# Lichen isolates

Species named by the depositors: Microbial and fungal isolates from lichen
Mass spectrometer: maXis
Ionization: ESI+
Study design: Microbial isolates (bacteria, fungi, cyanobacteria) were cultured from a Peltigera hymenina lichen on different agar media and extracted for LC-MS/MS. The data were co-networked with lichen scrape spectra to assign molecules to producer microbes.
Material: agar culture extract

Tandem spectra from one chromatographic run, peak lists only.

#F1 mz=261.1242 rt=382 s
132.0988 68
134.0943 60
137.0701 75
146.0441 74
147.0634 65
148.0643 74
148.1152 68
159.0808 83
162.0866 63
170.0536 69
196.9437 65
203.9291 57
207.9335 65
210.0830 65
222.9328 55
223.1527 62
223.7805 86
225.0209 71
228.1397 100
241.8193 66
259.0815 65
259.1455 65

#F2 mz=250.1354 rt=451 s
63.9739 14
84.0565 12
84.0839 11
85.9355 11
123.1198 11
138.0523 100
143.9969 17
146.0102 14
152.9476 13
191.1061 10
193.0766 12
197.9052 13
198.9316 14
207.0902 11
208.9505 17
219.9616 12
226.9414 11
226.9684 16
229.1054 14
229.1356 18
248.1304 16

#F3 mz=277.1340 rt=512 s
137.9455 52
142.0740 65
155.9311 58
167.9192 65
175.9334 53
193.9191 71
194.9047 58
195.9128 100
196.0679 51
203.0804 55
213.9211 61
214.9288 56
215.9484 52
216.8824 55
219.1012 62
233.1062 55
235.9501 68
252.0499 62
253.0685 49
257.2461 49
267.1075 62
275.1962 56

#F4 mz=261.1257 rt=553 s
110.9580 75
144.0021 79
153.9268 91
162.0165 75
175.1448 100
194.8601 67
199.0388 72
217.9300 75
227.0589 61
253.1760 88

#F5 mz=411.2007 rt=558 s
63.0524 30
113.0178 29
142.0737 28
158.9678 33
166.0773 38
188.1039 34
209.0773 29
212.0824 58
231.2769 35
235.0977 36
267.1135 42
272.9681 38
311.1537 35
312.1364 100
322.4008 33
342.1245 32
356.3777 37
376.8407 32
400.1663 37
401.2050 42
408.6909 30
409.2238 52

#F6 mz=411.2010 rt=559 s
140.0995 29
202.0912 23
212.0900 84
219.0829 27
240.1207 24
250.1821 29
267.1524 24
289.9866 34
296.0204 23
297.1313 24
306.0835 27
306.1496 26
307.7048 26
312.1420 100
313.1490 24
322.3292 35
329.1003 27
353.0749 27
385.8071 23
397.2240 27
409.2142 24
409.6690 38

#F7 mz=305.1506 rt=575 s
147.0757 61
153.0860 63
159.1212 61
196.0958 58
222.8885 72
238.9344 51
246.8942 61
249.0789 51
249.1072 75
258.0896 52
258.1472 68
262.1923 55
263.9033 54
264.9066 49
273.0969 75
274.1143 100
274.9024 63
279.2758 66
280.8547 51
280.9281 68
286.9010 56
303.1973 52

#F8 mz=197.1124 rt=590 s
90.1202 8
115.9399 10
124.0801 12
128.9504 9
128.9899 9
131.9787 8
138.9565 5
140.0459 6
142.0596 8
146.9570 7
158.9566 10
181.1454 7
197.1150 100

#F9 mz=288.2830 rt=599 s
84.0694 7
113.0602 8
154.0082 7
174.0953 8
183.2117 7
199.8623 5
202.2414 6
215.1357 7
218.9624 6
231.0985 7
235.9009 6
247.8801 6
275.1892 5
288.2868 100

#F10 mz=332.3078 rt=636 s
128.9517 41
146.0609 39
162.0974 35
182.0872 33
209.1004 32
209.9532 40
226.9147 32
243.7607 31
250.9447 31
266.1158 47
270.2725 100
270.3241 40
271.2808 47
273.0932 42
287.8520 41
290.0987 52
296.9871 49
299.1003 37
301.1349 36
303.8834 40
314.7170 34
315.3155 47

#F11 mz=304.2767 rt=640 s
119.8513 20
122.0859 30
144.0378 19
144.1501 21
172.8187 21
185.8994 22
205.0847 29
216.7971 18
227.0768 21
237.8754 32
245.1261 21
245.8941 21
246.8879 21
256.2628 100
257.2620 28
260.1848 18
263.9079 20
271.2577 28
276.8857 18
286.2750 35
288.2981 22
302.2965 28

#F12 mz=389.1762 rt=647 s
115.0857 54
116.0855 37
133.1004 29
163.1381 29
167.0252 41
168.0789 31
194.9572 34
242.0763 33
288.0987 31
349.1852 29
351.3022 48
352.2898 26
369.3233 31
370.2971 42
371.2976 43
375.0850 33
385.3229 37
387.3216 100
